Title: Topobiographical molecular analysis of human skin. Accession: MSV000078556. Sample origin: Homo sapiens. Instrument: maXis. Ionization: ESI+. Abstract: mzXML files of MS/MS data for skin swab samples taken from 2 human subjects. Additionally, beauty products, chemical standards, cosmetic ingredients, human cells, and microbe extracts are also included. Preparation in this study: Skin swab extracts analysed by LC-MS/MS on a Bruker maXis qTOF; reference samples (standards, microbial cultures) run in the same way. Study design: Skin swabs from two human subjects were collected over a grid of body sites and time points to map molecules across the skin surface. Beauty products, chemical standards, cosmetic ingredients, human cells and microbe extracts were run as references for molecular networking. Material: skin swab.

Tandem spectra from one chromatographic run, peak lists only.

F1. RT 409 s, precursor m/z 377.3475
[360.204,8] [319.229,8] [313.205,8] [308.263,8] [296.140,8] [196.119,8] [195.123,100] [195.064,9] [183.213,18] [177.112,5] [164.077,9] [151.102,9] [141.160,8] [134.089,9] [133.085,30]

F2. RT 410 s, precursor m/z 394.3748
[392.290,4] [379.330,4] [378.330,37] [377.327,100] [376.342,4] [315.284,4] [237.227,4] [227.243,6] [197.130,4] [196.128,11] [195.122,90] [189.170,4] [183.210,7] [180.006,5] [177.114,15] [151.097,15] [147.115,5] [134.092,4] [133.086,20] [125.129,4] [113.130,4]

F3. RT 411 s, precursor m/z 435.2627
[422.358,6] [421.922,6] [421.352,100] [420.363,6] [377.321,9] [357.288,8] [356.277,16] [355.281,16] [317.077,7] [315.292,9] [241.197,8] [239.150,76] [227.240,6] [226.080,6] [207.118,7] [195.122,6] [178.128,7] [133.086,23] [131.952,7] [124.117,6] [116.971,6] [105.038,6]

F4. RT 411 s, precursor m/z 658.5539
[643.482,21] [642.489,64] [641.482,100] [509.408,10] [459.278,23] [453.360,9] [447.361,8] [353.215,11] [339.183,8] [316.288,9] [315.287,8] [310.200,10] [283.268,8] [265.166,16] [263.176,8] [233.039,9] [223.178,9] [221.136,13] [189.055,8] [183.209,16] [177.112,18] [133.086,27]

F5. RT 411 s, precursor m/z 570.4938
[556.452,6] [555.438,5] [554.433,37] [553.432,100] [536.990,4] [435.195,4] [372.227,10] [371.227,36] [360.333,4] [354.245,4] [353.213,5] [327.202,5] [315.291,9] [283.175,6] [271.264,5] [265.162,7] [239.149,4] [221.141,9] [184.218,4] [177.113,4] [161.115,4] [133.085,24]

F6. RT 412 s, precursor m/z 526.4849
[511.405,7] [510.407,38] [509.405,100] [328.204,6] [327.203,74] [315.291,11] [309.186,15] [283.182,7] [271.255,5] [265.165,6] [255.190,4] [239.149,6] [227.233,5] [223.160,4] [221.138,8] [184.221,4] [183.212,5] [177.116,11] [133.086,19] [125.096,4] [107.086,5] [91.058,4]

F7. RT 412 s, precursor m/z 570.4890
[555.444,6] [554.434,42] [553.430,100] [465.375,3] [403.346,4] [372.232,13] [371.227,37] [329.210,3] [327.206,4] [316.296,4] [315.289,11] [309.192,10] [271.265,7] [266.167,4] [265.163,7] [227.245,5] [221.138,9] [183.211,12] [178.115,4] [177.112,28] [134.089,4] [133.085,13]

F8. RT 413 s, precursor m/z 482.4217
[480.221,3] [467.384,3] [466.382,16] [465.380,75] [400.310,7] [399.304,8] [317.229,3] [315.287,4] [285.184,5] [284.180,11] [283.175,100] [282.860,3] [271.268,3] [239.147,7] [221.131,7] [185.131,3] [183.208,9] [177.114,21] [133.086,12] [131.070,3] [127.150,5] [89.056,3]

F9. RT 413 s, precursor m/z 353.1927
[351.209,49] [337.332,46] [336.303,46] [334.296,39] [331.291,39] [315.274,46] [313.288,51] [313.212,49] [311.287,46] [310.207,49] [269.235,56] [243.053,49] [183.216,54] [152.101,78] [151.097,100] [142.938,44]

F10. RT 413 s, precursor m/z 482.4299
[467.379,11] [466.381,22] [465.378,100] [421.351,4] [401.301,4] [400.307,8] [399.309,12] [377.317,4] [316.290,4] [315.285,8] [285.181,4] [284.178,13] [283.175,96] [271.260,7] [239.152,6] [221.141,5] [195.122,3] [185.085,3] [183.210,6] [178.112,4] [177.111,14] [133.086,37]

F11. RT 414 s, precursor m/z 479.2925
[466.384,21] [465.378,100] [421.353,9] [400.307,16] [399.312,30] [377.327,7] [362.729,6] [356.212,6] [315.272,13] [284.177,15] [283.174,73] [282.756,6] [280.697,6] [271.265,13] [246.937,7] [195.120,8] [183.217,7] [177.111,13] [153.090,6] [135.111,5] [133.085,18] [121.104,6]

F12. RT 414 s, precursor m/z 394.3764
[379.332,4] [378.332,18] [377.325,30] [370.181,3] [353.173,3] [311.266,3] [298.265,3] [196.125,9] [195.122,100] [184.214,4] [183.211,3] [178.114,3] [177.108,10] [151.099,5] [142.166,4] [134.094,3] [133.084,18] [127.997,4] [127.149,5] [107.069,3] [105.036,3] [89.056,7]

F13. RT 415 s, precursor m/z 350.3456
[335.312,4] [334.303,10] [333.298,19] [331.218,4] [313.209,5] [303.185,4] [227.263,5] [194.967,5] [183.203,8] [163.133,6] [153.102,4] [152.099,13] [151.097,100] [133.085,21] [131.067,5] [119.085,13] [113.132,5] [107.073,5] [103.055,5] [99.117,6] [95.084,5] [87.043,5]

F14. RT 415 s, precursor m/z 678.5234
[675.523,15] [674.519,25] [657.437,20] [616.987,22] [563.379,19] [496.061,21] [489.379,20] [366.252,20] [366.140,36] [365.138,100] [353.173,33] [338.106,30] [337.103,74] [333.233,21] [331.213,16] [272.202,20] [271.088,22] [239.170,19] [221.104,23]

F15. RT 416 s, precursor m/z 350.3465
[334.298,10] [333.300,35] [313.286,6] [308.878,6] [292.871,7] [268.205,7] [259.099,8] [251.047,6] [227.236,6] [207.176,6] [183.213,30] [152.097,12] [151.097,100] [149.138,6] [149.056,6] [133.086,24] [131.083,6] [127.146,16] [120.086,11] [119.087,8] [105.032,6] [96.054,6]

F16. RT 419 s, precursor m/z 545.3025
[543.328,46] [527.350,50] [510.390,50] [504.331,40] [480.213,44] [466.410,46] [465.317,65] [441.315,62] [421.351,44] [398.291,40] [387.697,46] [383.212,42] [337.105,31] [286.224,40] [267.152,50] [246.154,52] [228.962,46] [173.098,52] [142.941,100] [133.025,52] [131.033,40] [100.086,50]

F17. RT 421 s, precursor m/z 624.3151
[526.127,6] [471.150,6] [429.376,6] [428.180,6] [411.270,6] [370.136,6] [355.073,6] [337.099,6] [328.269,9] [288.918,6] [283.184,6] [276.163,8] [240.136,6] [222.122,7] [221.117,43] [199.123,6] [195.932,5] [165.084,6] [164.080,23] [163.075,100] [137.094,13] [105.034,29]

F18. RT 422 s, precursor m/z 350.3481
[335.288,11] [334.306,15] [333.713,6] [333.300,49] [329.686,6] [324.942,5] [307.256,5] [300.873,6] [291.227,5] [271.264,8] [247.121,6] [218.105,6] [183.207,6] [152.105,5] [151.098,100] [134.092,12] [133.085,12] [127.148,5] [108.074,8] [107.068,8] [95.944,6]

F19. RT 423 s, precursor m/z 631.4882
[629.233,100] [625.461,7] [571.235,8] [521.332,8] [507.192,10] [501.002,9] [485.364,8] [472.753,8] [443.359,9] [425.298,9] [410.125,16] [409.128,22] [355.279,8] [337.107,8] [331.193,7] [315.151,8] [262.108,12] [261.112,29] [211.124,9] [189.015,8] [133.088,16] [97.101,7]

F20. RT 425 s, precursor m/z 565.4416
[559.880,32] [557.399,94] [556.896,100] [550.280,29] [550.191,29] [534.873,33] [525.306,30] [512.292,33] [512.206,30] [509.990,32] [458.778,36] [337.104,49] [311.261,29] [300.187,29] [272.878,30] [249.160,33] [241.960,29] [239.149,30] [219.210,35] [133.084,52] [124.082,30] [111.074,36]

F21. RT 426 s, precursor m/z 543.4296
[541.388,15] [540.436,23] [537.858,26] [537.358,25] [536.389,28] [535.887,46] [535.386,100] [534.884,83] [526.359,19] [519.000,27] [515.248,15] [510.525,20] [509.999,17] [509.362,16] [436.802,19] [336.730,19] [283.211,16] [278.925,16] [243.162,17] [212.136,15] [177.120,19] [133.085,19]

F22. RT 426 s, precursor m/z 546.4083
[544.902,19] [544.503,12] [544.406,20] [543.901,100] [543.399,71] [537.854,20] [537.362,29] [535.893,22] [534.884,44] [527.374,12] [527.012,12] [524.327,12] [436.776,20] [387.215,13] [253.180,12] [232.935,11] [222.997,12] [221.142,24] [177.113,24] [133.086,30] [113.129,12] [111.118,12]

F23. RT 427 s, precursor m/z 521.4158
[519.304,12] [515.847,29] [515.348,57] [514.887,17] [514.368,16] [513.871,25] [513.373,42] [512.871,100] [471.327,18] [463.237,11] [426.246,10] [407.240,10] [406.266,21] [365.138,16] [268.183,10] [229.080,10] [212.901,10] [179.127,11] [177.112,22] [133.085,27] [131.072,10] [124.083,15]

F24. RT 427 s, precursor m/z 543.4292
[537.377,51] [537.345,100] [535.907,68] [534.883,85] [525.284,42] [506.392,40] [498.486,51] [497.338,45] [495.326,45] [494.835,55] [492.361,45] [483.801,43] [468.853,45] [465.330,53] [436.781,42] [370.159,40] [321.236,42] [289.060,43] [263.057,55] [227.137,40] [221.142,42] [133.087,40]

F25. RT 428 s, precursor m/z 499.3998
[493.838,30] [493.340,16] [491.863,13] [491.357,46] [490.858,100] [482.340,5] [399.737,5] [392.740,10] [384.738,6] [384.242,6] [342.188,5] [296.691,6] [254.140,5] [252.160,6] [241.253,7] [232.132,9] [224.139,6] [210.114,5] [200.126,6] [133.086,11] [124.083,6] [122.064,7]

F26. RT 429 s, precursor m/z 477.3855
[471.829,22] [471.322,54] [470.343,9] [469.846,32] [469.347,56] [468.846,100] [460.833,7] [460.328,10] [428.805,8] [426.316,8] [373.212,14] [371.790,6] [371.228,10] [370.737,9] [327.765,7] [298.171,8] [295.685,7] [285.282,6] [233.127,7] [177.110,11] [102.064,11] [89.064,6]

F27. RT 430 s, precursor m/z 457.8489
[456.341,10] [455.847,20] [455.345,22] [450.316,18] [449.809,19] [449.308,100] [447.831,34] [447.331,52] [446.832,53] [438.314,8] [352.206,8] [351.703,10] [351.200,22] [349.221,7] [340.209,10] [329.310,17] [327.754,7] [253.212,8] [210.117,9] [177.111,10] [133.087,13] [125.136,7]

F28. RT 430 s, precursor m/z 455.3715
[450.305,7] [449.810,27] [449.307,33] [448.335,10] [447.834,17] [447.329,28] [446.831,100] [439.365,7] [438.329,8] [385.250,10] [351.206,7] [348.737,7] [340.203,10] [276.154,7] [254.140,7] [252.163,7] [239.148,6] [217.846,7] [217.108,8] [135.090,7] [111.119,7] [95.091,7]

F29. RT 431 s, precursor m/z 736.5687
[734.568,50] [733.574,90] [716.559,57] [697.454,60] [689.052,50] [601.441,48] [566.109,52] [505.346,70] [428.297,48] [428.200,45] [427.207,48] [312.305,57] [291.977,75] [271.152,50] [231.200,100] [213.095,57] [187.079,73] [174.157,50] [159.136,48] [146.090,60] [139.070,48] [91.060,60]

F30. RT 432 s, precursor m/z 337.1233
[274.269,100] [88.348,74]

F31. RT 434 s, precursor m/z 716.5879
[701.526,29] [700.537,20] [699.528,100] [656.505,18] [611.783,18] [487.319,17] [441.280,25] [372.212,18] [365.131,29] [349.182,18] [337.092,17] [280.088,23] [238.998,19] [233.178,16] [231.198,20] [223.060,18] [221.136,29] [203.129,17] [153.166,17] [135.099,16] [133.082,19] [117.091,52]

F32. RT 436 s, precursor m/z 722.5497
[704.861,71] [641.412,82] [579.374,82] [543.626,75] [534.013,68] [467.365,68] [440.324,71] [433.194,86] [407.300,79] [374.259,89] [365.140,82] [329.195,71] [301.729,71] [298.749,100] [287.908,75] [259.032,68] [244.170,93] [239.154,68] [191.111,68] [175.131,71] [169.073,68] [133.082,79]

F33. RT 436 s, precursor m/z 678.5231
[675.531,41] [674.534,25] [658.528,27] [629.803,25] [556.669,28] [511.266,23] [458.306,22] [435.324,24] [404.796,24] [403.282,24] [371.257,23] [367.155,23] [366.138,78] [365.135,92] [337.103,100] [269.983,22] [243.143,22] [218.910,23] [210.125,22] [133.089,20] [127.061,27] [121.101,25]

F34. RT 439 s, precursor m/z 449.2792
[434.213,3] [411.279,4] [371.301,9] [370.300,21] [369.371,3] [369.297,100] [367.273,3] [364.356,3] [362.419,3] [362.075,4] [348.324,4] [347.320,3] [331.233,3] [317.208,3] [287.288,4] [239.148,4] [187.141,3] [182.087,4] [155.072,3] [151.094,3] [143.106,3] [123.118,3]

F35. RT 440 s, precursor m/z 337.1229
[319.276,100] [275.255,90] [249.144,95] [139.986,100]

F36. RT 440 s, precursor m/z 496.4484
[482.397,6] [481.399,5] [480.398,30] [479.395,100] [475.298,5] [391.204,5] [329.302,10] [285.276,17] [284.180,6] [283.174,40] [265.164,7] [256.125,5] [241.254,10] [221.140,8] [197.228,7] [195.124,5] [189.113,5] [177.111,16] [168.933,5] [133.086,24] [130.025,4] [105.039,4]

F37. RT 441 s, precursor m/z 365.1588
[363.295,28] [363.203,35] [348.311,42] [319.137,33] [239.194,49] [232.074,44] [213.217,37] [204.077,33] [183.207,33] [177.073,35] [167.085,37] [156.941,37] [151.094,100] [113.129,35]

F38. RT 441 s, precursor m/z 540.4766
[526.446,6] [524.423,55] [523.421,100] [503.430,7] [485.183,7] [480.409,6] [479.388,10] [479.307,6] [455.246,6] [421.265,6] [379.264,7] [330.307,10] [329.303,14] [327.202,25] [293.804,7] [285.276,11] [283.268,9] [250.807,6] [239.152,7] [177.114,30] [134.089,6] [133.086,6]

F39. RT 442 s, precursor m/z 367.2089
[365.136,100] [286.285,5] [264.820,4] [243.097,5] [230.832,4] [183.146,5] [142.939,8]

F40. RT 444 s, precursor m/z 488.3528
[485.346,9] [483.836,9] [473.307,8] [447.172,8] [445.177,6] [442.174,5] [408.359,5] [397.197,9] [394.343,9] [393.352,13] [392.345,54] [391.341,100] [391.169,8] [331.313,8] [331.070,9] [326.230,8] [285.276,9] [206.924,9] [195.122,10] [189.045,7] [161.187,7] [124.989,8]

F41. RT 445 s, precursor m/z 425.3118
[409.349,54] [381.237,43] [340.873,48] [318.296,57] [290.183,54] [263.240,100] [212.121,46] [207.179,46] [135.081,46]

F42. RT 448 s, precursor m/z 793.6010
[791.624,100] [791.484,27] [790.614,62] [789.606,64] [772.588,30] [481.275,25] [436.254,36] [405.962,45] [348.280,36] [337.108,52] [310.183,34] [267.048,41] [197.059,36] [175.163,38] [174.162,38] [173.162,45] [165.056,43]

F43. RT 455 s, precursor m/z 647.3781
[568.475,59] [568.391,35] [567.449,31] [528.399,50] [527.390,100] [487.325,37] [457.328,35] [446.361,43] [360.862,35] [338.114,48] [337.105,70] [331.298,35] [305.137,37] [289.104,35] [274.826,43] [265.100,39] [245.135,46] [239.087,39] [237.069,31] [199.968,37] [195.057,37] [142.937,37]

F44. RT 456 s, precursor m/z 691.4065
[689.490,61] [689.453,26] [688.547,28] [687.529,23] [682.165,28] [648.132,26] [623.458,23] [572.423,37] [571.418,100] [549.492,24] [381.269,24] [365.134,26] [337.099,23] [287.170,22] [285.286,22] [265.108,23] [223.169,22] [200.100,23] [177.123,24] [161.136,29] [133.087,38] [102.068,29]

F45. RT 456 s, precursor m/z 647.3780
[645.386,54] [643.504,59] [643.337,54] [568.985,51] [528.401,100] [527.389,90] [466.192,49] [440.337,51] [354.212,56] [337.102,95] [287.146,56] [283.114,54] [282.185,49] [279.184,49] [265.105,51] [239.085,83] [179.129,73] [177.089,49] [175.095,49] [155.106,61] [145.104,51] [144.090,54]

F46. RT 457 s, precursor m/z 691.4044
[689.350,44] [675.391,67] [649.469,32] [612.480,63] [591.418,25] [587.422,30] [573.408,38] [572.420,67] [571.421,100] [451.285,25] [411.311,25] [375.194,25] [366.150,30] [353.225,30] [337.104,36] [239.083,25] [235.223,25] [228.136,23] [205.138,27] [195.123,27] [165.092,23] [115.079,27]

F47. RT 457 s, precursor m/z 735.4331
[733.395,35] [693.381,23] [682.851,33] [636.455,24] [635.454,46] [634.469,30] [633.457,33] [631.417,32] [617.449,31] [616.448,58] [615.444,100] [522.222,23] [367.277,23] [358.780,32] [347.282,23] [290.715,24] [233.172,48] [175.134,26] [174.155,24] [173.157,26] [117.090,35] [115.115,44]

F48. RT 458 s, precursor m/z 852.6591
[850.653,58] [849.665,81] [848.659,100] [807.998,31] [760.578,62] [733.491,42] [671.145,52] [641.443,46] [621.460,42] [563.372,29] [537.387,46] [505.339,33] [338.103,33] [311.221,48] [274.210,46] [256.969,46] [232.198,33] [223.161,42] [221.148,42] [173.152,38] [159.134,44] [109.103,52]

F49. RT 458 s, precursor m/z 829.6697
[793.350,8] [747.362,9] [483.351,9] [386.457,9] [348.276,16] [347.274,10] [301.218,8] [289.240,13] [269.718,8] [233.176,13] [232.198,10] [231.799,8] [231.194,35] [215.178,7] [189.146,14] [175.133,12] [174.155,8] [173.153,100] [117.092,15] [115.110,21] [115.074,7] [97.099,8]

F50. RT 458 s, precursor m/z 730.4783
[664.429,5] [635.451,14] [634.458,52] [633.456,100] [631.506,5] [615.443,7] [598.660,6] [570.389,6] [365.141,6] [338.107,5] [286.291,6] [278.095,5] [242.066,5] [239.113,6] [233.968,5] [233.175,6] [231.200,6] [184.896,5] [175.136,10] [126.072,5] [118.090,5] [117.090,5]

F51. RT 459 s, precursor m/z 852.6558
[849.663,60] [848.738,16] [848.663,100] [831.639,20] [815.494,18] [761.565,27] [610.805,19] [387.184,18] [377.234,16] [366.294,16] [308.253,16] [302.216,15] [248.941,16] [233.171,16] [232.851,17] [232.208,17] [219.057,16] [211.141,17] [195.117,16] [175.160,24] [173.153,18] [149.097,18]

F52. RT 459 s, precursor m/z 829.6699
[825.440,6] [405.318,6] [367.272,5] [349.293,5] [349.257,5] [347.276,10] [291.213,8] [289.237,36] [251.184,6] [249.208,8] [235.183,5] [233.175,13] [232.197,10] [231.195,62] [189.154,5] [176.138,6] [175.133,19] [174.158,17] [173.154,100] [126.068,5] [117.090,10] [115.111,45]

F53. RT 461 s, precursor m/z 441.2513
[439.370,57] [438.799,60] [424.335,66] [397.835,69] [393.232,63] [369.279,57] [354.949,60] [225.889,60] [221.092,63] [179.183,63] [151.099,100] [133.086,46] [95.084,54]

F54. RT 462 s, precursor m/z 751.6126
[749.859,52] [744.088,75] [743.530,50] [740.697,55] [737.524,93] [700.676,57] [523.363,50] [446.315,48] [442.229,50] [441.226,68] [437.334,52] [435.205,50] [429.291,52] [410.380,48] [324.809,45] [312.762,45] [299.238,57] [253.190,45] [200.128,57] [175.130,50] [173.154,100] [117.094,48]

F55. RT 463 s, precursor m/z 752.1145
[750.578,27] [744.587,29] [743.568,27] [708.667,24] [679.468,24] [661.379,25] [590.709,24] [547.365,24] [442.225,33] [441.229,76] [387.266,25] [365.137,100] [335.903,24] [291.220,35] [217.031,28] [176.138,25] [173.174,34] [173.154,73] [159.133,23] [117.089,34] [115.111,42] [115.071,23]

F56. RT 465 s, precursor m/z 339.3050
[337.106,100] [321.213,5] [300.884,5] [257.986,5] [257.166,5] [219.136,4] [181.045,4] [163.078,6]

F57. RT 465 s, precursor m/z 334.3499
[318.306,61] [317.303,86] [273.141,43] [247.215,45] [230.898,52] [205.083,43] [150.059,75] [149.062,100] [133.002,50] [107.070,48] [105.035,66]

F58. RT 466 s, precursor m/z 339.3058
[337.103,100] [296.184,7] [279.244,5] [207.096,7] [163.073,11] [141.108,6]

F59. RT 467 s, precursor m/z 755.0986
[753.565,19] [753.073,39] [752.686,17] [752.580,55] [752.075,100] [751.571,74] [749.090,12] [745.514,13] [743.559,15] [635.784,13] [474.306,11] [473.358,11] [472.701,12] [445.328,11] [365.135,15] [347.267,10] [298.742,11] [269.708,12] [234.177,13] [157.123,16] [117.090,27] [115.111,18]

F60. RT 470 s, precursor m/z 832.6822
[819.917,53] [816.613,73] [815.612,100] [771.577,53] [513.769,50] [465.008,55] [458.021,50] [368.760,60] [327.765,53] [313.325,58] [298.739,63] [291.207,48] [251.069,60] [243.181,48] [241.194,65] [235.040,50] [231.185,55] [222.149,67] [177.113,60] [173.148,48] [141.113,53] [133.087,98]

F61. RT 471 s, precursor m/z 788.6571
[773.590,36] [772.605,64] [771.584,100] [595.488,32] [587.293,32] [547.346,34] [489.424,32] [479.329,36] [442.296,32] [313.314,36] [312.660,44] [205.126,51] [190.878,39] [177.118,36] [133.084,42]

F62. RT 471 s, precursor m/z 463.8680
[461.366,12] [456.330,24] [455.832,19] [455.328,100] [453.352,34] [452.851,30] [429.283,13] [384.316,12] [383.313,72] [347.280,18] [301.217,16] [272.199,17] [269.718,15] [249.101,11] [243.178,22] [232.198,12] [231.193,13] [214.155,16] [203.112,10] [173.153,57] [117.090,16] [115.113,30]

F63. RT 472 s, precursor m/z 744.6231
[728.564,44] [727.556,30] [613.456,21] [521.422,22] [487.314,31] [407.311,26] [405.315,27] [307.270,20] [299.245,23] [298.738,37] [290.237,27] [289.236,36] [270.222,27] [269.736,20] [233.177,41] [231.233,21] [231.197,51] [214.157,36] [212.188,21] [175.131,30] [173.153,100] [115.111,31]
